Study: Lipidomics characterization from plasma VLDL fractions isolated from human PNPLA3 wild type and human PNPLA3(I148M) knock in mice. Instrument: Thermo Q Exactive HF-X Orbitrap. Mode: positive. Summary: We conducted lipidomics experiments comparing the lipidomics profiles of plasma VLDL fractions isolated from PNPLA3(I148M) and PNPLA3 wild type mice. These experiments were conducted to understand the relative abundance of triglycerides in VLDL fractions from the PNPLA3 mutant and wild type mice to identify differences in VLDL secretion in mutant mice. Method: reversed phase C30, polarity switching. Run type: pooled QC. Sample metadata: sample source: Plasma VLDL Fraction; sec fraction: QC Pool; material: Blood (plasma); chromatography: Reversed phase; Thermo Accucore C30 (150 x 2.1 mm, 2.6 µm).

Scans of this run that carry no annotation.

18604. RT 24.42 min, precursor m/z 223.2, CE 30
63.6: 92
65.4: 90
71.0: 100
77.4: 82
86.1: 87
88.7: 90
92.8: 90
103.5: 89
107.6: 95
128.4: 80
137.5: 82
150.1: 91
155.0: 82
162.3: 86

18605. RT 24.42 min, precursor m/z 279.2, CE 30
63.4: 34
63.5: 33
68.8: 38
68.8: 35
74.8: 35
74.8: 42
102.1: 35
138.7: 33
139.5: 35
149.0: 37
223.7: 100
226.4: 35
247.9: 34
250.8: 35

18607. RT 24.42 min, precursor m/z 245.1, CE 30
61.7: 45
63.6: 47
65.4: 47
71.9: 48
80.1: 51
92.8: 46
96.7: 46
99.7: 47
111.8: 46
120.2: 50
152.4: 50
174.0: 48
224.9: 56
224.9: 100

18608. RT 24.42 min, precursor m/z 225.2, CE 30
57.2: 88
59.0: 84
62.8: 83
65.5: 93
68.1: 90
68.1: 92
78.7: 83
79.9: 100
84.5: 85
92.8: 89
94.0: 90
102.1: 83
140.5: 87
219.1: 88

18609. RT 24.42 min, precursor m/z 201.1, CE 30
55.1: 65
61.8: 72
71.0: 70
71.0: 76
72.0: 100
74.2: 69
75.2: 67
83.0: 68
84.5: 63
96.1: 74
103.4: 75
107.7: 63
133.5: 63
201.1: 68

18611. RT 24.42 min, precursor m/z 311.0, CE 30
58.7: 30
59.3: 27
62.6: 32
69.0: 28
70.9: 31
71.5: 32
88.9: 30
93.1: 32
125.7: 31
137.1: 32
223.1: 100
223.1: 42
277.2: 33
301.5: 31

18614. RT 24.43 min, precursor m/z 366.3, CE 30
63.0: 19
63.0: 21
66.9: 21
68.3: 20
77.5: 22
102.3: 19
115.6: 20
117.6: 24
176.8: 23
217.1: 25
222.6: 100
301.5: 34
340.6: 23
348.7: 24

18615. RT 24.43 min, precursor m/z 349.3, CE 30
65.4: 51
69.3: 50
71.1: 56
82.9: 62
103.4: 52
116.2: 51
119.8: 52
130.8: 52
150.0: 56
225.1: 100
227.9: 65
256.6: 59
281.7: 56
335.3: 56

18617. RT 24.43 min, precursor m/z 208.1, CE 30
50.1: 86
58.0: 90
60.9: 90
68.1: 85
71.6: 86
78.1: 81
85.2: 77
85.9: 78
102.1: 88
102.5: 81
166.5: 80
171.4: 100
194.8: 89

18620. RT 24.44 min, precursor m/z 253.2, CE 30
50.0: 73
50.3: 81
65.6: 75
68.2: 77
71.1: 75
74.2: 77
77.5: 100
77.5: 92
88.7: 91
93.9: 77
102.3: 75
130.4: 80
140.4: 88
211.1: 77

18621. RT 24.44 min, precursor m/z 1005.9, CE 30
77.3: 46
85.2: 44
92.6: 46
119.5: 54
135.9: 45
141.1: 54
147.2: 43
195.2: 50
208.8: 45
214.6: 44
224.7: 100
236.6: 46
744.1: 53
771.5: 63

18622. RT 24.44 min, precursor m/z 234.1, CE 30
52.4: 33
55.4: 31
65.3: 37
65.4: 32
65.4: 32
65.4: 33
67.2: 34
70.9: 42
71.0: 32
71.0: 41
71.0: 35
141.7: 38
201.4: 33
224.3: 100

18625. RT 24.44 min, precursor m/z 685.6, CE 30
65.5: 69
65.5: 54
73.9: 53
74.1: 56
74.1: 56
80.8: 52
90.7: 54
102.1: 55
179.9: 52
188.9: 51
193.1: 55
223.8: 100
223.8: 98
301.5: 65

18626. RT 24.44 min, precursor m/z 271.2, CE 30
60.6: 36
62.9: 39
68.2: 41
68.3: 36
77.2: 36
77.2: 39
102.1: 38
117.9: 37
132.8: 36
166.4: 40
209.1: 42
222.7: 100
222.7: 69
246.8: 45

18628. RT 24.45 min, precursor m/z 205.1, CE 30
62.9: 100
62.9: 99
63.0: 83
63.2: 90
64.6: 77
65.4: 99
65.5: 78
68.1: 86
71.0: 87
78.1: 76
122.1: 87
123.3: 84
126.3: 85
162.0: 77

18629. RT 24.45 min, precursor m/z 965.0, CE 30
68.7: 45
71.5: 48
95.0: 47
98.0: 42
110.6: 47
122.1: 52
152.0: 46
170.4: 41
276.8: 49
301.5: 100
301.5: 95
309.8: 56
731.4: 73
936.4: 52

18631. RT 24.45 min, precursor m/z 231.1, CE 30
56.0: 27
57.7: 28
63.0: 26
65.5: 29
65.5: 25
65.6: 28
68.2: 34
68.2: 33
71.1: 31
74.6: 28
85.4: 28
208.6: 26
221.9: 100
221.9: 54

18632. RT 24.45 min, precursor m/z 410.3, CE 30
54.2: 56
67.0: 58
68.1: 61
68.2: 60
71.0: 55
71.0: 75
72.8: 73
89.2: 55
92.8: 59
155.7: 55
225.3: 100
271.4: 64
301.5: 78
378.4: 55

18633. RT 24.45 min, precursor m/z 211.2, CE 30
53.4: 79
54.7: 78
60.5: 79
71.0: 87
73.8: 92
77.3: 100
77.3: 82
92.1: 84
98.2: 78
109.6: 100
115.3: 87
120.1: 90
141.9: 78
202.2: 84

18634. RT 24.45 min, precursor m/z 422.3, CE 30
62.8: 42
65.3: 39
70.9: 40
77.1: 40
160.2: 43
223.5: 42
223.6: 100
223.6: 64
228.5: 39
272.6: 39
301.5: 58
340.2: 43
353.8: 38
371.9: 39

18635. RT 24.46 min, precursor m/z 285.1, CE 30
53.8: 27
54.0: 29
56.7: 27
63.5: 28
64.5: 29
69.4: 36
74.8: 34
106.3: 28
124.9: 28
178.8: 36
223.5: 42
223.6: 100

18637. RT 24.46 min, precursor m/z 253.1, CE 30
63.1: 67
68.3: 70
68.3: 100
71.2: 61
71.5: 63
74.3: 65
74.3: 66
88.2: 65
93.0: 66
123.0: 71
126.0: 70
186.0: 63
201.6: 69
223.6: 64

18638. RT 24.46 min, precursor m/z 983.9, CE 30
68.2: 47
71.1: 35
73.8: 39
74.0: 38
74.2: 38
109.9: 36
129.5: 39
281.1: 45
301.5: 100
335.0: 40
375.0: 35
526.4: 35
723.1: 35
757.9: 36

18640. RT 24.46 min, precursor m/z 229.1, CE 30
60.5: 71
61.7: 67
62.9: 79
62.9: 83
65.5: 72
68.2: 100
80.9: 76
90.4: 71
92.7: 83
97.4: 75
103.5: 78
108.6: 67
111.5: 69
223.2: 82

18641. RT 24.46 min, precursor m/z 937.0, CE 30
71.6: 64
74.6: 52
74.8: 53
76.6: 55
85.3: 55
129.0: 59
211.6: 60
301.5: 100
301.5: 94
312.5: 54
400.0: 56
440.5: 53
459.1: 54
528.5: 53

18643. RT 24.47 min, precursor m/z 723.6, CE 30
65.6: 30
68.3: 27
84.8: 30
149.8: 25
219.5: 26
222.7: 33
222.7: 100
301.5: 47
363.8: 31
413.4: 24
425.6: 24
431.6: 26
440.6: 24
566.5: 25

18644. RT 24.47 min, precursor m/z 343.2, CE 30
56.7: 29
65.6: 25
68.3: 26
68.4: 29
71.0: 26
71.2: 30
77.5: 26
102.3: 28
144.3: 28
150.7: 26
222.6: 100
255.8: 30
271.0: 26
301.5: 39

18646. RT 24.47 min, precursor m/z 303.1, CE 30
59.4: 49
68.2: 52
68.2: 76
74.1: 51
88.4: 49
90.9: 54
102.1: 50
102.4: 54
115.3: 57
138.0: 51
211.9: 49
225.5: 100
253.2: 55
292.6: 62

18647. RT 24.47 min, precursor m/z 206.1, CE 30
53.7: 78
54.5: 84
63.4: 84
68.7: 94
68.8: 94
69.0: 79
70.8: 79
71.6: 90
101.1: 85
113.5: 92
115.1: 84
130.9: 87
135.6: 86
187.2: 100

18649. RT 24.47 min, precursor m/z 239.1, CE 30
60.7: 64
65.5: 71
65.5: 63
68.2: 100
68.3: 68
70.0: 57
71.1: 56
71.2: 68
87.3: 55
122.8: 62
131.9: 55
161.7: 63
175.4: 57
200.0: 59

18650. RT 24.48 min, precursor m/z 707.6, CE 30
55.3: 24
65.3: 24
65.6: 24
77.5: 23
93.5: 24
98.4: 25
132.4: 25
183.1: 28
194.3: 28
196.4: 24
208.2: 24
222.1: 100
238.7: 24
301.5: 57

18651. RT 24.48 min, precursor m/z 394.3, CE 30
59.3: 24
65.6: 25
68.0: 25
68.4: 25
71.1: 33
71.1: 28
71.1: 23
185.9: 24
221.3: 65
221.3: 100
301.5: 52
340.3: 26

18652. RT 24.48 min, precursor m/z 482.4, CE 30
62.3: 55
65.3: 56
68.2: 58
68.2: 50
74.2: 56
77.3: 56
90.4: 51
184.5: 50
225.4: 100
268.0: 56
291.8: 48
301.5: 84
329.2: 54
380.7: 64

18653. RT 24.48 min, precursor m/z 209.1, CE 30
56.0: 72
58.7: 83
62.2: 76
63.5: 71
66.1: 100
67.0: 79
68.7: 91
68.8: 76
68.8: 73
68.8: 78
69.4: 76
124.4: 90
158.5: 78
196.8: 87

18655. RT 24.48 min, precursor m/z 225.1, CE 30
52.7: 32
57.4: 37
58.1: 34
58.4: 33
60.6: 34
67.5: 42
78.1: 35
81.9: 34
84.6: 34
145.8: 38
174.8: 33
200.9: 35
223.2: 100
223.2: 75

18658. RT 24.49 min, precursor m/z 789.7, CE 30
58.0: 54
60.4: 60
67.8: 59
69.4: 54
70.9: 66
74.0: 64
75.5: 59
210.5: 57
222.8: 61
224.3: 99
224.3: 100
337.2: 58
461.4: 58
717.4: 65

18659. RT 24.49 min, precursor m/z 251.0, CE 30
63.4: 53
66.1: 62
68.7: 65
68.7: 54
69.5: 53
71.6: 54
74.3: 56
87.7: 66
142.3: 54
162.3: 56
206.7: 54
219.1: 52
224.2: 77
224.3: 100

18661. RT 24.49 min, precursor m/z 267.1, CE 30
59.3: 46
63.0: 46
65.5: 52
65.6: 45
68.1: 62
68.1: 52
68.2: 47
87.8: 53
88.2: 47
110.5: 56
111.6: 46
126.5: 48
153.0: 51
225.6: 100

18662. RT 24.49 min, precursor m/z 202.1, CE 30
53.7: 65
63.0: 66
64.1: 67
65.4: 67
65.5: 68
68.2: 73
68.3: 100
71.1: 68
75.0: 65
77.3: 75
80.9: 69
128.9: 66
143.8: 64
177.2: 67

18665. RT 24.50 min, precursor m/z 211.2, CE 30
53.3: 73
63.4: 84
68.6: 80
68.7: 80
69.3: 73
71.6: 100
71.6: 94
72.2: 78
110.6: 74
111.6: 79
113.7: 69
129.9: 74
163.0: 81
184.8: 80

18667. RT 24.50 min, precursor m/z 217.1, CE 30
50.4: 90
58.3: 80
65.5: 90
67.0: 84
68.2: 92
73.0: 96
77.3: 86
77.3: 93
77.6: 86
89.2: 100
92.0: 93
102.1: 97
150.5: 99
183.5: 85

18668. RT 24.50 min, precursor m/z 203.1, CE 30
50.4: 84
65.4: 100
65.4: 95
65.4: 83
68.2: 96
70.2: 84
74.1: 93
77.7: 95
80.8: 88
119.5: 87
131.1: 84
174.3: 87
175.8: 97
180.7: 86

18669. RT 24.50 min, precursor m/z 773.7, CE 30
58.8: 35
62.9: 42
65.4: 43
66.7: 36
68.0: 36
73.8: 41
82.0: 40
84.8: 37
164.8: 39
198.0: 37
225.3: 100
382.5: 45
494.1: 36
649.4: 34

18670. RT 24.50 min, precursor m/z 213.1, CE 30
51.6: 85
55.8: 93
60.3: 85
62.9: 99
68.2: 100
83.9: 96
89.4: 89
89.9: 85
151.3: 90
151.5: 90
159.6: 93
171.5: 96
203.1: 93
213.5: 82

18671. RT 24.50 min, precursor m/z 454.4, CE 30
53.5: 28
61.2: 29
68.7: 29
73.1: 31
129.5: 29
136.5: 28
160.9: 27
162.0: 29
221.5: 100
221.5: 50
274.0: 28
301.0: 31
301.5: 42
350.0: 28

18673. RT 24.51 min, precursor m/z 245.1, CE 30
53.8: 22
61.1: 24
61.3: 26
62.7: 22
65.2: 27
77.1: 26
87.9: 24
88.7: 25
125.7: 22
127.3: 23
173.2: 26
183.3: 23
192.6: 23
223.0: 100

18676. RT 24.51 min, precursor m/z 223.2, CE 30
65.1: 69
65.2: 68
70.6: 82
73.1: 69
74.6: 84
76.9: 79
91.1: 77
92.4: 66
94.4: 74
102.1: 100
105.2: 78
119.0: 69
135.6: 67
199.8: 71

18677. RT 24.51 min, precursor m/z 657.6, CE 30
63.2: 51
75.9: 50
88.0: 66
176.0: 53
192.0: 60
257.8: 56
280.1: 57
301.5: 100
385.7: 61
489.1: 55
539.0: 58
541.4: 61
553.7: 57
613.4: 53

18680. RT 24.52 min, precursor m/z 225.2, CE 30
52.8: 64
62.9: 100
65.4: 72
65.4: 70
68.2: 100
68.2: 70
69.0: 74
77.4: 65
78.2: 72
78.3: 70
84.6: 64
102.3: 63
188.1: 65
191.0: 68

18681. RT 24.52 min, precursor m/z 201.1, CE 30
51.6: 76
57.4: 79
65.5: 82
68.2: 85
68.3: 96
68.3: 100
72.8: 77
84.6: 81
111.5: 84
111.7: 83
114.2: 77
131.1: 85
144.1: 78
152.7: 75

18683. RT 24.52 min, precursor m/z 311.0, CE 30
55.6: 30
56.8: 33
65.8: 30
67.5: 28
78.2: 30
117.6: 29
135.0: 29
199.1: 34
208.3: 33
223.1: 47
223.1: 100
257.5: 34
278.6: 35
301.5: 38

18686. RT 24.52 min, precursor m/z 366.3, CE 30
52.5: 31
63.0: 32
65.6: 33
68.2: 34
71.1: 36
84.4: 38
92.7: 37
123.8: 34
131.0: 33
135.0: 32
222.6: 100
301.5: 38
302.1: 36
340.8: 39

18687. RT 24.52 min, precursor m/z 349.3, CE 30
58.1: 46
58.1: 50
60.4: 55
62.8: 47
65.3: 51
65.3: 50
68.1: 55
71.0: 52
73.9: 49
77.3: 53
80.9: 48
102.5: 50
225.1: 100
301.5: 55

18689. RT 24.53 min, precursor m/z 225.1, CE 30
51.5: 35
59.8: 45
66.0: 47
68.4: 38
73.9: 43
95.4: 45
115.3: 47
125.4: 42
142.4: 48
172.2: 41
201.5: 40
224.9: 100

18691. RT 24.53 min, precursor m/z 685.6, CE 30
65.5: 25
68.2: 23
71.2: 22
76.4: 21
84.6: 22
96.9: 21
125.2: 22
132.2: 21
192.4: 23
230.8: 24
266.7: 22
301.5: 100
395.1: 22
447.2: 22

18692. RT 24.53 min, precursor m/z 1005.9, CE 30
71.1: 31
72.8: 34
73.9: 35
141.8: 30
172.8: 31
216.3: 35
224.2: 100
259.8: 30
291.1: 31
302.4: 30
339.5: 31
605.7: 33
641.1: 35
968.1: 36

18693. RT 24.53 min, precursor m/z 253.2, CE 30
54.9: 45
58.2: 43
65.5: 41
65.5: 49
65.5: 65
68.2: 53
68.2: 57
71.0: 43
75.5: 45
84.4: 40
129.2: 42
171.8: 40
224.3: 100
224.3: 61

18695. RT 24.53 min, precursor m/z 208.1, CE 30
63.5: 67
65.1: 71
65.1: 85
65.9: 88
65.9: 79
65.9: 87
68.7: 100
83.0: 74
88.5: 73
109.8: 74
154.4: 79

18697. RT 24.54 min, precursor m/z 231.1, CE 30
50.9: 31
61.7: 33
62.9: 34
64.6: 32
65.4: 35
87.6: 31
98.6: 32
112.8: 31
113.1: 35
124.3: 35
128.0: 32
169.9: 35
223.8: 100
227.9: 32

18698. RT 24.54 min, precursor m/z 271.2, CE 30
63.3: 27
64.8: 23
65.5: 22
68.1: 21
68.2: 35
68.2: 22
77.3: 27
104.8: 22
123.8: 21
125.5: 22
150.6: 25
162.3: 22
222.7: 100
266.7: 21

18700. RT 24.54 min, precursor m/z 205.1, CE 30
50.2: 67
53.9: 69
56.9: 67
65.4: 76
68.0: 100
71.0: 74
73.5: 73
74.8: 69
77.0: 71
91.5: 69
94.1: 88
102.1: 79
171.9: 73
203.5: 76

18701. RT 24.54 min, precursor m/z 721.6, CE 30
58.6: 59
58.7: 53
61.6: 53
65.9: 55
73.8: 52
85.2: 52
257.4: 56
301.5: 94
301.5: 100
357.8: 62
359.2: 52
538.7: 59
555.0: 53
682.5: 53

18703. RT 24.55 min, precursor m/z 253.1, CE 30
50.6: 36
59.1: 38
62.9: 35
64.4: 34
65.5: 35
77.5: 34
92.9: 36
95.4: 35
102.1: 44
182.1: 35
221.9: 83
221.9: 100
239.6: 33
248.0: 35

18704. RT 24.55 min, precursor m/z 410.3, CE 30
62.9: 39
65.6: 39
71.1: 49
112.7: 40
156.7: 45
175.5: 39
175.5: 37
225.3: 100
259.4: 35
260.6: 38
263.1: 41
269.7: 40
276.4: 36
278.1: 44

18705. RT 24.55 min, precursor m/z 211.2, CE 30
60.8: 75
63.0: 83
63.8: 85
65.7: 97
68.2: 85
74.1: 94
80.9: 95
84.5: 100
89.4: 79
94.5: 92
97.4: 77
110.7: 88
119.7: 83
151.7: 83

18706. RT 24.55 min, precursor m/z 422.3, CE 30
63.0: 31
64.5: 28
65.5: 27
68.0: 27
68.1: 28
97.3: 26
123.3: 26
141.4: 28
148.2: 26
194.9: 25
223.6: 100
301.5: 31
320.8: 28
372.9: 28

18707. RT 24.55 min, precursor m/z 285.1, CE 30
54.6: 30
58.4: 27
66.0: 29
66.0: 31
70.8: 29
71.6: 25
74.6: 33
85.7: 27
136.7: 26
140.0: 31
152.9: 27
182.0: 31
223.6: 100
223.8: 29

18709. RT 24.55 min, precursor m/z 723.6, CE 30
68.3: 36
68.3: 34
68.3: 46
68.9: 34
71.3: 37
88.6: 38
93.6: 36
140.2: 34
143.8: 36
148.1: 35
174.9: 39
301.5: 100
388.5: 34
409.1: 36

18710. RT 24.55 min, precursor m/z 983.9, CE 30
68.2: 54
70.6: 43
71.0: 60
71.1: 47
86.8: 50
88.2: 45
229.2: 42
261.5: 42
301.5: 100
301.5: 56
341.6: 45
479.4: 47
528.2: 50
636.2: 50

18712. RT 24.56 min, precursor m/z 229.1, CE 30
64.6: 50
65.2: 52
65.5: 56
68.1: 60
68.2: 51
68.9: 53
70.9: 56
71.0: 56
74.2: 51
85.3: 49
126.5: 49
172.8: 50
223.0: 49
223.7: 100

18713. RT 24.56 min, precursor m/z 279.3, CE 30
56.6: 47
63.4: 51
68.7: 64
68.8: 57
69.9: 56
71.7: 50
72.5: 54
74.8: 48
151.5: 51
214.2: 50
221.5: 58
223.7: 100
223.7: 76
251.0: 48

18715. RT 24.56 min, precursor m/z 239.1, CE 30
51.6: 24
59.6: 21
63.2: 23
65.6: 28
68.3: 23
107.8: 25
118.6: 26
121.0: 24
134.9: 22
174.6: 24
212.7: 26
222.7: 100

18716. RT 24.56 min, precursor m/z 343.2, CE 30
62.9: 32
68.2: 37
71.1: 30
75.7: 30
84.7: 33
92.9: 34
107.8: 37
196.6: 35
207.3: 32
223.3: 100
280.0: 33
283.4: 34
301.5: 32
330.6: 31

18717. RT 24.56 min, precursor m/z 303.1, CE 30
60.6: 30
65.5: 25
68.3: 32
68.3: 30
73.2: 25
74.2: 27
80.8: 27
111.7: 24
189.9: 32
222.6: 100
245.6: 25
295.0: 27
301.5: 30
301.5: 34

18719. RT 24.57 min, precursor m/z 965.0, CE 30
68.7: 35
83.3: 36
96.8: 33
114.2: 44
122.1: 31
191.8: 32
299.0: 33
301.5: 100
301.5: 56
389.7: 33
478.4: 33
591.4: 36
694.2: 34
930.9: 37

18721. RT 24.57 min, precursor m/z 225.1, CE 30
58.1: 83
61.5: 83
63.0: 85
63.0: 96
65.5: 84
68.2: 100
77.4: 82
87.0: 94
111.2: 88
113.4: 89
121.8: 88
127.7: 88
146.5: 81
148.0: 82

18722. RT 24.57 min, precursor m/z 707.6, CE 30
68.2: 36
68.3: 43
97.6: 37
201.2: 36
221.9: 37
222.1: 99
222.1: 100
229.5: 39
244.9: 38
301.5: 53
473.4: 42
526.0: 36
641.8: 40
704.5: 41

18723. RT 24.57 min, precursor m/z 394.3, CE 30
62.8: 44
62.9: 46
64.2: 40
64.3: 41
65.4: 54
68.1: 48
74.0: 42
77.2: 38
80.7: 36
82.4: 47
97.9: 40
101.1: 39
219.8: 45
225.4: 100

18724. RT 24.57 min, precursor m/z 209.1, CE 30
56.0: 84
62.9: 92
65.5: 82
65.6: 93
66.4: 87
70.8: 89
71.1: 85
72.6: 91
78.0: 100
80.9: 80
125.7: 83
128.5: 90
141.1: 84
190.8: 90

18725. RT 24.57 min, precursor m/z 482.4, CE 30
63.5: 22
66.1: 18
68.8: 19
74.8: 21
77.5: 19
93.8: 21
135.7: 19
221.3: 39
221.3: 100
243.5: 20
253.5: 20
260.4: 21
301.5: 33
432.7: 20

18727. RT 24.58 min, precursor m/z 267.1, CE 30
68.2: 22
68.3: 26
70.5: 24
71.1: 25
71.1: 25
79.9: 21
84.6: 21
102.4: 22
122.2: 23
126.7: 24
134.7: 25
134.9: 22
194.7: 24
222.9: 100

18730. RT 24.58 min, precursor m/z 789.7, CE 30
68.1: 30
71.0: 36
89.1: 30
199.4: 36
224.3: 100
298.1: 31
331.0: 31
368.3: 31
499.2: 33
580.3: 30
594.0: 30
672.6: 36
735.5: 33
756.5: 32

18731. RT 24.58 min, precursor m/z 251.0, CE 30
56.5: 33
63.6: 33
66.0: 28
66.1: 40
85.3: 30
85.3: 35
85.9: 39
114.4: 31
156.0: 31
224.3: 100
248.8: 35

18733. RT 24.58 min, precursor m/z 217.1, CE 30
56.2: 84
57.9: 77
60.6: 82
65.6: 90
68.1: 100
68.3: 79
68.3: 75
71.2: 91
72.4: 74
73.8: 78
80.9: 77
129.0: 81
201.1: 74
217.1: 80

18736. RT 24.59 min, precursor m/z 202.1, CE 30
53.7: 72
57.8: 72
62.5: 76
73.4: 85
75.0: 91
80.8: 80
84.5: 78
87.1: 84
99.2: 82
119.3: 80
120.9: 80
138.5: 83
187.4: 100

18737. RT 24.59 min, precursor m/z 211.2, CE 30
50.4: 76
55.4: 89
60.9: 88
68.7: 81
68.8: 100
74.7: 79
80.1: 75
81.3: 83
83.1: 84
96.0: 79
102.1: 89
109.2: 78
119.2: 91
193.9: 84

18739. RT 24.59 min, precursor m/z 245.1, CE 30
68.1: 58
71.0: 66
71.8: 63
74.1: 65
84.5: 61
88.6: 67
92.0: 60
92.0: 64
102.0: 61
183.4: 60
203.4: 61
218.6: 59
225.6: 68
225.6: 100

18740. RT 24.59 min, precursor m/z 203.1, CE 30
50.6: 79
56.2: 83
62.8: 97
65.5: 91
69.0: 91
71.0: 91
73.9: 100
78.1: 88
80.6: 80
84.7: 94
91.1: 98
113.0: 89
157.0: 86
158.4: 83

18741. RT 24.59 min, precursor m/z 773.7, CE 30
56.0: 22
61.6: 25
68.2: 25
68.4: 26
71.0: 23
109.2: 22
221.1: 55
221.1: 100
301.5: 42
326.0: 25
369.0: 22
409.8: 25
583.6: 23
592.7: 22

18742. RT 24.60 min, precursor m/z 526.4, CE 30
62.7: 14
68.2: 21
68.7: 18
71.0: 16
102.6: 15
126.9: 16
139.9: 17
160.1: 17
180.5: 17
221.5: 100
227.5: 17
301.5: 39
341.6: 18
408.9: 19

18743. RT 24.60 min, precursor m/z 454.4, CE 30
57.9: 22
62.3: 20
63.5: 28
73.8: 22
78.0: 22
111.9: 20
117.7: 20
221.5: 100
221.5: 42
225.1: 21
235.8: 23
301.5: 49
315.5: 21
374.5: 21
